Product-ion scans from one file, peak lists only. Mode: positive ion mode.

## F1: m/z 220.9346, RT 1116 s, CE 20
84.959	7
89.059	9
90.976	100
97.991	11
114.971	27
116.002	22
134.012	37
137.987	21
152.023	5
156.969	10
157.017	8
157.028	9
162.007	5
174.985	19
175.028	19
176.972	9
178.977	6
198.001	36

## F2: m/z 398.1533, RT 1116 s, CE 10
271.154	1
350.186	1
356.993	1
375.003	1
375.086	1
398.153	100

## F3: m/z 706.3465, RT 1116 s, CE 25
70.065	4
86.060	5
86.097	100
129.103	4
143.118	8
171.077	11
227.114	6
367.234	28
368.237	4
395.229	12
424.201	28
424.702	10
439.193	20
440.196	4
480.209	5
509.235	32
509.737	16
538.262	4

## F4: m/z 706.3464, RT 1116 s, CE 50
70.065	91
84.081	8
86.060	26
86.097	100
110.071	67
127.087	14
143.082	16
155.082	9
171.077	24
195.077	8
197.128	12
213.087	24
225.123	15
227.114	31
253.093	9
310.140	22
350.146	8
439.193	8

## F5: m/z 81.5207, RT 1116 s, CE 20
53.039	5
54.034	5
55.054	4
56.965	100
70.013	5
79.018	11
79.054	6

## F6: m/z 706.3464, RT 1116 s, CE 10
86.096	8
367.234	35
368.237	4
395.229	100
396.232	15
439.194	49
440.196	7
509.235	74
509.737	32
510.238	5
565.299	7
706.345	20

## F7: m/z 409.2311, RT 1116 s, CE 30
281.183	8
282.187	1
409.231	100

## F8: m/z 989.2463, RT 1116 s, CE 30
70.065	29
72.080	3
86.096	3
110.071	100
111.074	4
209.103	3
235.118	10
263.139	48
264.142	6
273.134	6
301.129	6
311.134	4
322.150	4
350.145	3
364.177	5
372.166	3
382.188	10
400.197	10

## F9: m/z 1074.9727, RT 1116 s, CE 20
187.144	13
215.139	37
220.093	13
243.134	5
262.119	5
344.182	100
345.185	13
367.161	6
385.135	7
429.271	13
457.266	35
458.269	6
471.183	25
532.204	5
646.246	7
734.264	5
751.289	64
752.292	19

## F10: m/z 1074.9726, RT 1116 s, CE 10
215.139	3
220.093	6
344.182	21
345.185	2
367.161	4
429.271	6
457.266	100
458.269	18
725.382	2
751.289	31
752.292	9
1074.972	6

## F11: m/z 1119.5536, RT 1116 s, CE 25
175.116	11
212.064	9
229.091	34
272.169	100
273.117	6
273.173	9
298.112	7
316.123	10
371.238	56
412.155	5
413.139	6
430.165	5
467.150	5
484.176	12
501.203	22
527.328	19
538.187	5
555.213	7

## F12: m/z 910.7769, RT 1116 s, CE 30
56.049	29
70.065	23
72.080	16
86.096	100
102.054	18
104.052	53
106.049	13
167.081	13
183.112	28
183.149	25
185.092	15
201.123	12
211.144	10
237.090	31
243.133	22
280.165	16
298.176	18
312.155	14

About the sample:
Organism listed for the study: Homo sapiens
Data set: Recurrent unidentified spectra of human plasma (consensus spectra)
